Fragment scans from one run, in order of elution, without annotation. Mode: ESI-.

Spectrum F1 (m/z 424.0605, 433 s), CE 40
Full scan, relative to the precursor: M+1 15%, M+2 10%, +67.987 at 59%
288.0856 100 | 356.0732 58 | 300.9759 27 | 175.1139 13 | 301.0176 7 | 166.1077 4

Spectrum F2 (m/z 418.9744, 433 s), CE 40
219.7512 100 | 168.9911 71 | 398.9984 68 | 218.9887 57 | 378.9885 49 | 338.9914 34 | 300.9968 33 | 358.9993 32 | 118.9918 19 | 55.9940 17

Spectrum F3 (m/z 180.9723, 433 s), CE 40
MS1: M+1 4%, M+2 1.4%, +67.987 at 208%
112.9846 100

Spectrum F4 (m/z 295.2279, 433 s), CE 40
295.2276 100 | 158.9778 56 | 130.9828 29 | 277.2220 13 | 195.1384 12 | 114.9877 9 | 226.9687 8 | 216.1176 8 | 216.1440 8 | 226.9963 5

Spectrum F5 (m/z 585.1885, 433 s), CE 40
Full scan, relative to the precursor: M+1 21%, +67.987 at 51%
112.9845 100 | 381.2297 23 | 174.9566 16 | 300.9779 15 | 313.2402 14 | 335.2235 11 | 248.9646 10 | 183.1388 10 | 180.9738 9 | 232.9685 8

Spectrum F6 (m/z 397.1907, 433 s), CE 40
397.1898 100 | 214.1490 39 | 285.1021 19 | 376.9934 17 | 300.9856 14 | 356.9889 14 | 160.9781 12 | 214.1234 11 | 290.9903 10 | 383.1800 9

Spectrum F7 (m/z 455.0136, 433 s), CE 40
214.0872 100 | 455.0078 37 | 112.9845 32 | 301.0025 26 | 414.9959 13 | 114.9898 13 | 434.9980 13 | 394.9935 12 | 250.9689 11 | 326.9894 11

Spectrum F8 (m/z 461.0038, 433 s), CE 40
460.9970 100 | 214.0895 93 | 214.0512 30 | 300.9872 25 | 441.0050 24 | 420.9991 23 | 400.9998 21 | 380.9897 20 | 214.1260 17 | 213.9835 16

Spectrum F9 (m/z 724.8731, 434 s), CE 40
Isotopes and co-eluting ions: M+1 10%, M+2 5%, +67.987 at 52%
300.9843 100 | 159.0255 26 | 92.9641 22 | 170.2097 21

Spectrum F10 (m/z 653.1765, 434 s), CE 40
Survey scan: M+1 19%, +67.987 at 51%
300.9893 100 | 112.9852 40 | 602.2045 30 | 506.8447 24

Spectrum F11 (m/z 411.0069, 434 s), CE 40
390.9949 100 | 371.0004 83 | 350.9959 82 | 301.0100 78 | 343.2635 75 | 302.9891 54 | 300.9691 53 | 330.9849 52 | 304.9861 44 | 95.9312 26

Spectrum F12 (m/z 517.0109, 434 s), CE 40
112.9846 100 | 300.9998 45 | 381.2305 43 | 313.2419 39 | 335.2251 35 | 174.9558 20 | 129.0923 18 | 146.9607 16 | 517.0179 16 | 497.0043 15

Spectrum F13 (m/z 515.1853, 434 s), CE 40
174.9555 100 | 242.9435 45 | 146.9603 41 | 310.9317 13 | 112.9845 4 | 300.9820 4

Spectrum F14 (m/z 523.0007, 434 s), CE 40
112.9846 100 | 300.9875 63 | 114.9895 42 | 152.9962 33 | 248.9613 30 | 503.0085 25 | 482.9919 25 | 462.9930 24 | 365.7185 20 | 97.1197 18

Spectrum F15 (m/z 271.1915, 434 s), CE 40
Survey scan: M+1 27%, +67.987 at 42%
271.1922 100 | 204.9890 30 | 250.9969 20 | 197.1925 14 | 223.0005 12 | 227.2042 11 | 211.0021 10 | 202.9945 10 | 141.1286 9 | 230.9877 9

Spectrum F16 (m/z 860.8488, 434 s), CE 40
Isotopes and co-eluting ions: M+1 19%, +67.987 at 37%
214.7760 100 | 214.7491 56 | 301.0066 38 | 711.2602 16 | 711.1264 13 | 110.8674 12 | 96.0273 10

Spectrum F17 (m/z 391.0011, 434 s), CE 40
214.0382 100 | 390.9980 68 | 350.9965 30 | 301.0026 29 | 370.9924 21 | 304.9889 20 | 214.0642 18 | 302.9888 17 | 330.9847 15 | 264.9913 13

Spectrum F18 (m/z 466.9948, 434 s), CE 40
215.1270 100 | 215.1002 82 | 96.9591 74 | 300.9939 58 | 447.0027 32 | 426.9884 19 | 406.9926 16 | 81.8737 14

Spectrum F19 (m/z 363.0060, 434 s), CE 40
158.9777 100 | 130.9826 45 | 226.9655 44 | 301.0024 18 | 322.9917 17 | 114.9878 17 | 302.9922 14 | 342.9912 11 | 314.9881 6 | 102.9888 4

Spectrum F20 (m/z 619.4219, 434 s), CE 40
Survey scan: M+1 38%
213.4605 100 | 300.9938 30 | 62.4522 10 | 72.5528 6 | 225.8056 5 | 360.5914 5 | 340.7972 5 | 59.7220 4 | 111.6361 4

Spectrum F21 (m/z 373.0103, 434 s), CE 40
214.0621 100 | 174.9551 71 | 304.9144 49 | 146.9602 45 | 357.0147 39 | 300.9851 29 | 352.9929 26 | 266.9908 21 | 225.0099 20 | 332.9952 19

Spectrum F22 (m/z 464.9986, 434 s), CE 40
96.9589 100 | 214.0489 64 | 465.0027 49 | 397.1973 45 | 301.0025 23 | 214.0879 21 | 214.0104 18 | 404.9926 15 | 152.9963 15 | 285.1060 14

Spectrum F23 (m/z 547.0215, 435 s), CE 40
300.9889 100 | 547.0143 41 | 159.0527 32 | 159.0363 29 | 293.2216 27 | 148.8708 25 | 65.0373 25 | 146.1797 25 | 70.0986 24

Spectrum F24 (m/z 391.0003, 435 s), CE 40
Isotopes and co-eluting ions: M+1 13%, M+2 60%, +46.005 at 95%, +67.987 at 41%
390.9965 100 | 350.9926 44 | 304.9875 32 | 330.9857 32 | 300.9800 30 | 370.9896 21 | 302.9901 18 | 353.7122 12 | 264.9925 12 | 200.0748 10

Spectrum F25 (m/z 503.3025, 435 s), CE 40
503.3015 100 | 300.9811 84 | 482.9995 32 | 442.9840 26 | 462.9973 24 | 399.2612 22 | 326.9923 19 | 282.7850 18 | 212.8395 17 | 68.9949 17

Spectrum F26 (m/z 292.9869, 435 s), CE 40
89.0233 100 | 96.9590 82 | 292.9893 63 | 157.0112 60 | 252.9926 30 | 273.0002 28 | 233.0067 14 | 264.9933 13 | 221.1553 12 | 92.9951 11

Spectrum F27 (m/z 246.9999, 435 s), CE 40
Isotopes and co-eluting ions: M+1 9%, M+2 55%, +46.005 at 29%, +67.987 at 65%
247.0007 100 | 214.9058 66 | 110.9746 56 | 226.9930 50 | 178.9919 46 | 178.9476 43 | 150.9532 42 | 206.9893 37 | 199.0007 21 | 140.9962 13

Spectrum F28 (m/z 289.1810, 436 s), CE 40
289.1808 100 | 174.9553 84 | 146.9604 46 | 158.9777 38 | 240.9937 37 | 130.9823 36 | 249.0004 23 | 228.9926 21 | 112.9857 18 | 221.0052 13

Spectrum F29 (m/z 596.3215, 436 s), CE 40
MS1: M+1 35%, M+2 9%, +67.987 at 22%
293.2125 100 | 78.9581 44 | 518.2977 38 | 300.9972 35 | 536.3071 35 | 224.0699 19 | 152.9964 17 | 113.0975 12 | 168.0430 12 | 223.1364 11

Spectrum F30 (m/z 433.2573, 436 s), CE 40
214.1913 100 | 387.2516 70 | 347.2585 49 | 365.2727 40 | 392.9958 22 | 301.0025 19 | 315.1606 14 | 369.2459 11 | 160.9759 11 | 412.9957 10

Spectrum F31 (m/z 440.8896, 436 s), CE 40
213.7788 100 | 174.9555 98 | 304.9140 94 | 146.9603 62 | 300.9779 28 | 213.8048 23 | 420.9964 18 | 400.9931 13 | 352.9971 9 | 380.9834 8

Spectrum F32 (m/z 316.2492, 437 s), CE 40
112.9845 100 | 180.9726 13 | 248.9629 5 | 300.9968 5

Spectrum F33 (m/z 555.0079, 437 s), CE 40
214.1682 100 | 214.1946 53 | 300.9896 44 | 555.0062 19 | 124.0351 10 | 118.0652 10 | 60.9746 9 | 60.9117 8

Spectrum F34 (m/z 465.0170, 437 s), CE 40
213.8563 100 | 96.9590 68 | 300.9943 29 | 152.9966 17 | 397.1934 12 | 404.9888 9 | 444.9849 7 | 78.9584 7 | 192.9316 7 | 242.9855 6

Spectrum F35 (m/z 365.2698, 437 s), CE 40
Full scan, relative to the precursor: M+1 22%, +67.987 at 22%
347.2592 100 | 365.2709 71 | 216.2605 6 | 160.9751 4

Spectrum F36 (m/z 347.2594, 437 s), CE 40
347.2599 100 | 306.9873 13 | 326.9938 11 | 301.0081 7 | 240.9918 5 | 278.9876 5 | 300.9664 5 | 303.2757 3 | 267.9620 2 | 204.9859 2

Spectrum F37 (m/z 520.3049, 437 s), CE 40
112.9846 100 | 520.3041 54 | 295.2278 42 | 248.9607 41 | 180.9726 13 | 316.9468 13 | 277.2206 13 | 78.9584 12 | 195.1404 8 | 301.0066 6

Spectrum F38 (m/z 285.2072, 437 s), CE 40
285.2071 100 | 148.9564 45 | 215.2007 40 | 264.9937 34 | 216.9890 24 | 120.9611 23 | 244.9875 21 | 78.9584 17 | 178.9941 14 | 216.9469 13

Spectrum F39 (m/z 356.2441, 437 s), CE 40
288.0858 100 | 301.0046 17 | 175.1133 8 | 288.2306 7 | 94.9040 6 | 66.0393 5

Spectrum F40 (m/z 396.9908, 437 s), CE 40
215.1497 100 | 376.9924 44 | 356.9875 43 | 290.9906 33 | 285.0696 21 | 336.9953 19 | 90.9330 18 | 146.9235 18 | 300.9765 17 | 192.9298 15

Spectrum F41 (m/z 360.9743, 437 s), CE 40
157.0114 100 | 89.0232 97 | 300.9962 61 | 215.1349 55 | 340.9945 48 | 321.0004 39 | 293.2165 32 | 252.9926 29 | 272.9989 21 | 112.9851 21

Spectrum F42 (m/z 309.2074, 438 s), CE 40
104.9528 100 | 309.2118 69 | 213.9118 53 | 288.9952 28 | 96.9589 28 | 213.8859 28 | 291.1966 27 | 240.9884 24 | 110.9756 21 | 268.9875 21

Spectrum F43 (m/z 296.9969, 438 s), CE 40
297.0013 100 | 214.2494 73 | 276.9891 57 | 256.9829 49 | 160.9752 49 | 149.0091 48 | 228.9921 33 | 264.9891 26 | 248.9984 23 | 132.9816 22

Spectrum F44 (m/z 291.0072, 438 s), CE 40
112.9846 100 | 240.9921 39 | 270.9830 38 | 250.9956 36 | 186.9999 32 | 204.9916 30 | 86.9858 27 | 154.9735 26 | 202.9934 25 | 273.1888 25

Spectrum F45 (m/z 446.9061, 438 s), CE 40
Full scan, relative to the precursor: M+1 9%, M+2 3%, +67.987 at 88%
174.9554 100 | 242.9435 44 | 146.9603 43 | 310.9311 8 | 216.0363 7 | 118.9664 3

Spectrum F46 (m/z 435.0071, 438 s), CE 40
215.0732 100 | 435.0013 93 | 215.0466 72 | 414.9924 41 | 394.9906 40 | 300.9705 30 | 328.9864 28 | 374.9918 27 | 301.0074 26 | 388.2588 22

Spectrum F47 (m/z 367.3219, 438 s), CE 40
214.1983 100 | 367.3220 99 | 177.0912 60 | 299.1664 44 | 321.3169 32 | 300.9939 32 | 326.9930 23 | 349.2708 19 | 346.9968 15 | 240.9912 13

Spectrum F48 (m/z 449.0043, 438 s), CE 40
152.9948 100 | 112.9846 52 | 381.2256 51 | 78.9580 48 | 313.2387 44 | 300.9887 44 | 448.9997 41 | 335.2243 24 | 408.9974 23 | 429.0001 19

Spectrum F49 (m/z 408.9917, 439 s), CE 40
300.9726 100 | 388.9952 76 | 368.9887 75 | 301.0155 66 | 340.9878 48 | 348.9969 28 | 152.9965 26 | 53.9860 26 | 167.8948 23 | 79.0716 22

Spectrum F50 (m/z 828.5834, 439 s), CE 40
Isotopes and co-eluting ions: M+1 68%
300.9996 100 | 804.1210 36 | 393.4851 33 | 479.3997 33 | 185.8971 27 | 448.7336 26

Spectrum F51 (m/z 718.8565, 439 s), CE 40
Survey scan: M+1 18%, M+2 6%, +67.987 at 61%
214.9034 100 | 300.9790 24 | 301.0142 13 | 569.2242 9 | 72.9602 9 | 257.8998 8 | 467.1469 8 | 472.7708 8 | 233.8672 8 | 220.8973 8

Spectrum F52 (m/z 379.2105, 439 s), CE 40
174.9554 100 | 146.9602 47 | 242.9434 24 | 118.9652 5 | 311.2227 5

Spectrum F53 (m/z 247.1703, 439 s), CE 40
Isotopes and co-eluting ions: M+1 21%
247.1703 100 | 110.9746 5 | 226.9930 5 | 178.9505 4 | 178.9922 4 | 150.9534 3 | 206.9876 2 | 199.0013 2 | 140.9959 1 | 130.9931 1

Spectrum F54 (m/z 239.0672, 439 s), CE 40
239.0673 100 | 102.9556 56 | 207.0407 16 | 223.0281 15 | 190.9944 4 | 112.9854 4 | 218.9892 4 | 151.0770 3 | 179.0726 3 | 209.0711 2

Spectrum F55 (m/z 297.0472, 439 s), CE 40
297.0476 100 | 214.0151 82 | 213.9884 79 | 276.9945 54 | 149.0084 49 | 256.9876 48 | 228.9928 48 | 160.9776 40 | 248.9984 29 | 264.9883 26

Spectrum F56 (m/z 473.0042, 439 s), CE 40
473.0080 100 | 300.9897 44 | 432.9949 36 | 453.0029 33 | 392.9852 25 | 412.9954 18 | 272.0468 17 | 104.0037 15

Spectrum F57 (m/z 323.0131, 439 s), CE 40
302.9922 100 | 301.0078 55 | 216.9906 42 | 186.9411 39 | 300.9670 34 | 282.9818 31 | 254.9883 28 | 254.9279 25 | 305.2151 23 | 262.9977 23

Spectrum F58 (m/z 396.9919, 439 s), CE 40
376.9952 100 | 356.9869 91 | 192.9312 81 | 146.9245 72 | 90.9334 68 | 288.9921 41 | 285.0695 39 | 328.9850 38 | 300.9795 37 | 240.9925 30

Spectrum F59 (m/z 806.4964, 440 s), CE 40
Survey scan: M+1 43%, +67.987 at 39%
215.9232 100 | 215.8962 74 | 300.9787 47 | 279.2361 30 | 152.9964 24 | 145.8533 17 | 77.0992 16

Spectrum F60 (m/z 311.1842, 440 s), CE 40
174.9554 100 | 146.9603 52 | 243.1965 18 | 311.1810 9 | 118.9652 8 | 242.9436 7

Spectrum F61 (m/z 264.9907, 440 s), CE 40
96.9589 100 | 264.9935 32 | 215.9514 19 | 244.9823 15 | 216.9887 13 | 112.9845 9 | 178.9924 9 | 224.9990 4

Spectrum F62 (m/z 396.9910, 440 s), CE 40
376.9933 100 | 285.0702 89 | 300.9767 88 | 290.9915 87 | 90.9333 86 | 192.9310 77 | 356.9857 73 | 328.9896 52 | 146.9240 49 | 240.9909 41

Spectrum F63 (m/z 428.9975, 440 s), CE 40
215.1098 100 | 429.0025 78 | 157.0112 43 | 89.0240 31 | 388.9934 29 | 300.9852 28 | 409.0001 27 | 293.1771 23 | 112.9852 19 | 368.9874 14

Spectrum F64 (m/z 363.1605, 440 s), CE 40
158.9777 100 | 363.1607 54 | 130.9826 53 | 226.9659 41 | 334.1213 21 | 114.9875 16 | 323.0014 15 | 300.9838 14 | 302.9927 12 | 342.9894 8

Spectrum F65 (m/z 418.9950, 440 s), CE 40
215.1675 100 | 283.2642 39 | 418.9997 29 | 358.9923 16 | 300.9755 13 | 378.9998 12 | 338.9894 12 | 85.9727 8 | 98.1203 7

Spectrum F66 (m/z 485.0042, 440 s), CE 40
216.2619 100 | 485.0073 58 | 216.2356 35 | 301.0004 33 | 465.0025 30 | 444.9998 21 | 55.9829 16 | 150.9666 14 | 351.2544 14 | 424.9943 14

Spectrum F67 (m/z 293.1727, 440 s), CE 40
89.0233 100 | 96.9591 94 | 225.1855 71 | 79.9562 68 | 157.0109 64 | 245.1562 25 | 252.9927 24 | 272.9980 19 | 197.1198 18 | 265.1808 17

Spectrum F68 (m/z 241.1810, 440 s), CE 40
241.1808 100 | 110.9746 88 | 104.9527 66 | 154.9915 29 | 220.9826 27 | 221.0057 15 | 83.0498 13 | 200.9989 12 | 197.1933 12 | 223.1725 10

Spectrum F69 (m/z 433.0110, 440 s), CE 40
300.9873 100 | 284.9774 75 | 413.0009 75 | 387.2566 75 | 131.0830 60 | 347.2593 53 | 160.9769 47 | 152.9960 39 | 365.2747 36 | 78.9580 28

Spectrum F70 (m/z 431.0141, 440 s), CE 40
214.0243 100 | 158.9776 60 | 226.9668 52 | 213.9981 39 | 300.9957 37 | 130.9839 33 | 410.9983 13 | 330.9851 12 | 390.9957 12 | 114.9890 11

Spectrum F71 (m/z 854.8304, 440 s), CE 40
301.0190 100 | 300.9704 93 | 59.9983 60 | 324.7470 60 | 257.9729 58 | 747.9070 57

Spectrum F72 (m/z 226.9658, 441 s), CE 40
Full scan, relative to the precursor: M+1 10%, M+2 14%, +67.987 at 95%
158.9777 100 | 130.9825 79 | 214.0499 25 | 102.9875 14 | 114.9878 14 | 178.9926 12 | 214.0763 10 | 206.9867 10 | 86.9934 8 | 142.9933 6

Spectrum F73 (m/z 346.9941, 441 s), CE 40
216.8186 100 | 306.9868 58 | 326.9936 49 | 240.9921 32 | 300.9864 31 | 278.9887 20 | 279.1613 16 | 326.9530 14 | 281.1473 13

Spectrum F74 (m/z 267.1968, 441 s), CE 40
267.1969 100 | 213.9142 55 | 213.8878 38 | 246.9995 26 | 226.9962 19 | 206.9899 19 | 216.9919 17 | 98.9557 17 | 178.9946 16 | 199.0019 11

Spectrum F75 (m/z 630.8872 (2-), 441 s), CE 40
215.7846 100 | 300.9882 26 | 215.7593 21 | 598.3194 13 | 116.2299 12 | 287.7641 12 | 138.4325 12 | 350.5132 12 | 98.1519 11 | 103.3054 11

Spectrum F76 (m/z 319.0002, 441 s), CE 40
215.1428 100 | 112.9846 90 | 114.9889 60 | 318.9976 49 | 278.9920 35 | 298.9986 33 | 300.9985 25 | 259.0016 16 | 238.9966 13 | 290.9926 13

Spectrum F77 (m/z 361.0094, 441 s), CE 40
293.1784 100 | 89.0232 72 | 157.0109 55 | 340.9926 34 | 301.0024 26 | 293.2124 18 | 252.9913 16 | 321.0003 15 | 96.9598 14 | 293.1428 12

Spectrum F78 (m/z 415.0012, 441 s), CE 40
394.9959 100 | 328.9862 56 | 300.9809 55 | 374.9919 51 | 326.9915 46 | 278.9167 40 | 340.2502 36 | 127.9026 33 | 343.2560 32 | 336.1028 31

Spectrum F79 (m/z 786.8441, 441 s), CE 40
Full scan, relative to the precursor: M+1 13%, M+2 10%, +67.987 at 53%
214.2061 100 | 300.9828 24 | 625.7437 7 | 273.2249 6 | 160.0039 6 | 63.0914 6 | 68.0530 5

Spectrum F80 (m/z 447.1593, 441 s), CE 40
174.9554 100 | 146.9603 48 | 242.9435 47 | 112.9845 8 | 243.1960 8 | 310.9309 7 | 311.1839 7 | 300.9850 4 | 118.9651 4 | 152.9968 3

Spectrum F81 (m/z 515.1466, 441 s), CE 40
174.9554 100 | 242.9435 48 | 146.9603 43 | 310.9310 14 | 112.9847 10 | 311.1855 6 | 243.1968 5 | 301.0045 4

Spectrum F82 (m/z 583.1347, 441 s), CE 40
174.9553 100 | 242.9432 48 | 146.9601 46 | 310.9311 23 | 300.9966 11 | 112.9846 9 | 378.9182 8 | 243.1986 3

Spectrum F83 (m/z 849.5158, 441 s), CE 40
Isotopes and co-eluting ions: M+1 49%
300.9925 100 | 711.0674 34 | 78.9583 25 | 710.9451 22 | 580.5923 18 | 124.9183 18 | 91.9242 15

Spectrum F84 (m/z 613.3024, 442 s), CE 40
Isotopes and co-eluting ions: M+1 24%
300.9846 100 | 613.3018 64 | 249.1162 29 | 536.5914 28 | 419.7018 26

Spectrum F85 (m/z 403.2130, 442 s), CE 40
403.2149 100 | 300.9882 84 | 388.1943 60 | 314.9904 48 | 316.9894 45 | 382.9853 33 | 362.9922 31 | 217.0520 28 | 137.0253 28 | 266.9897 28

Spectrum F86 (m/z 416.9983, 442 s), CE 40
417.0000 100 | 376.9950 29 | 356.9850 29 | 290.9905 25 | 301.0028 23 | 397.0030 22 | 53.9131 15 | 347.0101 15 | 163.8617 13

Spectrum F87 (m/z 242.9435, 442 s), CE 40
174.9554 100 | 146.9602 75 | 118.9652 15 | 197.1905 12 | 99.0803 7 | 214.9134 7 | 127.1116 6 | 160.9759 3 | 241.1815 3

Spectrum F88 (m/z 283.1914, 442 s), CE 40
215.1647 100 | 221.1909 70 | 59.0126 70 | 216.9917 28 | 265.1841 26 | 262.9966 18 | 254.9890 18 | 242.9901 17 | 223.0020 15 | 214.9939 13

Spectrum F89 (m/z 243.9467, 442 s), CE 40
197.1908 100 | 127.1118 64 | 99.0805 58 | 175.9592 37 | 241.1802 22 | 198.1938 19 | 147.9643 18 | 146.9604 15 | 174.9551 15 | 225.1861 15

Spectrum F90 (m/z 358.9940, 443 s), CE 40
214.1999 100 | 291.2013 38 | 338.9926 20 | 290.9907 20 | 301.0055 19 | 318.9851 17 | 273.1898 16 | 291.1639 15 | 112.9852 13 | 313.1840 11

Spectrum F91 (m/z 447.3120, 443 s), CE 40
174.9553 100 | 242.9433 43 | 146.9602 42 | 447.3117 9 | 310.9312 7 | 311.1844 7 | 243.1965 6 | 112.9845 5 | 300.9794 5 | 174.9304 3

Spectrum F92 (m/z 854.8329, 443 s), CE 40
300.9689 100 | 301.0078 71 | 268.1476 59 | 506.8655 58 | 722.7292 51 | 286.9732 50 | 394.2537 48 | 123.8636 48 | 100.0901 46 | 411.4029 46

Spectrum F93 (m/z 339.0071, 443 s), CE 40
300.9808 100 | 96.9599 64 | 298.9993 58 | 290.9918 52 | 278.9888 32 | 318.9861 28 | 116.9955 24 | 101.0334 19 | 70.8833 19 | 240.9937 18

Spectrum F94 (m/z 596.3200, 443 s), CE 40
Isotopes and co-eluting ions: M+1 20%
293.2174 100 | 78.9582 64 | 301.0072 53 | 207.0875 35 | 300.9646 35 | 422.5044 34 | 408.9391 34 | 67.9982 30

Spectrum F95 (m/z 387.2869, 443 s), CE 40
112.9847 100 | 315.1571 85 | 301.0038 82 | 102.0558 52 | 366.9926 44 | 114.9896 40 | 123.0454 37 | 300.9612 29 | 326.9891 26 | 346.9936 24

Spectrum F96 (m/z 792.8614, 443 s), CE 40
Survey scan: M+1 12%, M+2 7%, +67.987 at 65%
300.9823 100 | 56.0277 58 | 103.1038 47 | 118.9792 43

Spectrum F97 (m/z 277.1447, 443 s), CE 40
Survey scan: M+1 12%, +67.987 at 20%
214.8113 100 | 277.1482 69 | 205.1624 38 | 256.9880 30 | 233.1579 27 | 228.9928 23 | 192.9915 23 | 134.0381 20 | 127.1132 19 | 236.9996 14

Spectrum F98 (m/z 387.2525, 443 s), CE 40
387.2528 100 | 112.9844 65 | 315.1576 48 | 214.8138 30 | 114.9900 26 | 102.0558 26 | 123.0452 24 | 250.9673 20 | 326.9912 16 | 214.7749 16

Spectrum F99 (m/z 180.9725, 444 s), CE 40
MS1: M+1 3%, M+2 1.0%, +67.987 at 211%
112.9845 100

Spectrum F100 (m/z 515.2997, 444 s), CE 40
174.9554 100 | 242.9435 46 | 146.9603 42 | 310.9311 13 | 300.9972 8 | 112.9846 6 | 515.2991 5

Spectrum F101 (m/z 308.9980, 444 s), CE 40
104.9527 100 | 308.9962 37 | 96.9590 32 | 110.9760 21 | 241.1844 21 | 240.9931 17 | 240.9346 17 | 291.2017 15 | 301.0033 15 | 204.9924 14

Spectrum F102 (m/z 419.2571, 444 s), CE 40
283.2641 100 | 300.9758 30 | 152.9973 18 | 283.1558 14 | 301.0170 11 | 378.9955 10 | 398.9991 8 | 215.1674 8 | 338.9902 8 | 240.0020 7

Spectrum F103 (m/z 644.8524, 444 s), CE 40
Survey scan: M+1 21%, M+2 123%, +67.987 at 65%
213.7844 100 | 300.9961 29 | 169.0721 7 | 370.2845 6 | 335.7325 6 | 94.9703 6 | 277.1674 6 | 312.6920 6

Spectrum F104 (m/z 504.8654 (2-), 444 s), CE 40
214.1491 100 | 164.9267 60 | 174.9578 27 | 300.9758 22 | 279.2366 21 | 485.0087 21 | 232.9178 20 | 300.9060 19 | 146.9619 15 | 464.9924 13

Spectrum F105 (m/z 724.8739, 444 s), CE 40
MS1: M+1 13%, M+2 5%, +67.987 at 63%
301.0106 100 | 300.9706 65 | 711.4644 58 | 648.6656 36 | 149.0961 32

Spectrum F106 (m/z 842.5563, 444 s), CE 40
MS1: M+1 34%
216.0948 100 | 301.0069 20 | 232.9333 16 | 192.9578 13 | 182.1107 11

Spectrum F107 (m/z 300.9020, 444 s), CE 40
164.9264 100 | 216.2510 84 | 136.9315 43 | 252.9933 22 | 240.9925 22 | 146.9616 20 | 174.9567 19 | 280.9860 14 | 260.9990 12 | 116.9958 12

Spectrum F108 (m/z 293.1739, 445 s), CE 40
214.9333 100 | 89.0232 91 | 96.9590 87 | 157.0109 61 | 275.2025 34 | 209.1572 32 | 225.1880 30 | 79.9567 27 | 252.9930 23 | 272.9992 16

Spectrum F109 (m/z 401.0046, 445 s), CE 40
112.9844 100 | 300.9925 74 | 340.9870 50 | 381.0009 34 | 360.9947 28 | 92.0143 24

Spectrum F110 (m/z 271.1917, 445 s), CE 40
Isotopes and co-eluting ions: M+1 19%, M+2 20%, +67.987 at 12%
271.1952 100 | 209.1906 42 | 253.1796 25 | 204.9910 22 | 250.9958 15 | 223.0001 12 | 202.9936 11 | 253.1572 8 | 230.9890 8 | 187.0013 7

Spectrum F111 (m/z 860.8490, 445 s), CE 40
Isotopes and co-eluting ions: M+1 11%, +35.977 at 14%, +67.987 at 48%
215.1679 100 | 300.9980 28 | 232.9640 9 | 461.2187 8 | 245.2475 8 | 197.7995 7

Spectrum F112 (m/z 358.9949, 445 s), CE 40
300.9927 100 | 291.2010 52 | 338.9940 44 | 290.9918 40 | 112.9855 27 | 318.9848 25 | 291.1653 25 | 254.9882 18 | 222.9617 17 | 154.9747 12

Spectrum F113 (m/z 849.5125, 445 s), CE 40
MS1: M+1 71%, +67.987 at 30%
300.9807 100 | 78.9590 27 | 112.0254 26 | 711.0165 23 | 196.0668 20 | 208.7998 20

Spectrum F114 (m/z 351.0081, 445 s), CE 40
214.9840 100 | 300.9867 30 | 330.9948 19 | 310.9932 17 | 283.1562 15 | 290.9855 15 | 283.1937 14 | 264.9910 11 | 302.9895 11 | 178.9927 9

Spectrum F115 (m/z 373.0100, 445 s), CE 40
174.9555 100 | 304.9150 64 | 146.9600 60 | 215.1516 60 | 373.0063 54 | 357.0206 28 | 215.1248 27 | 301.0026 24 | 327.1525 19 | 118.9660 15

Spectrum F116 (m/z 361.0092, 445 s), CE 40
157.0112 100 | 89.0233 96 | 293.1794 36 | 215.1484 34 | 293.2181 34 | 340.9915 30 | 215.1086 29 | 209.1579 27 | 275.2046 24 | 252.9912 21

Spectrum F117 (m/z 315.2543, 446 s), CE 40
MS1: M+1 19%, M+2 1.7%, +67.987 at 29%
315.2541 100 | 110.9746 9 | 313.2389 9 | 297.2438 7 | 214.0436 5 | 214.0174 4 | 141.1275 3 | 266.9899 3 | 171.1040 3 | 150.9544 3

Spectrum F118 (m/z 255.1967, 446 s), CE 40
255.2000 100 | 214.9953 15 | 92.9952 14 | 235.0023 13 | 186.9399 11 | 194.9885 8 | 170.9884 7 | 78.9581 6 | 166.9932 6 | 187.0021 5

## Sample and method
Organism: Triticum aestivum
Instrument: Thermo Q Exactive HF-X Orbitrap
Strain: Zhengmai 7698
Extract: 80% methanol
Method: negative polarity, C18
Material: grain
Sample: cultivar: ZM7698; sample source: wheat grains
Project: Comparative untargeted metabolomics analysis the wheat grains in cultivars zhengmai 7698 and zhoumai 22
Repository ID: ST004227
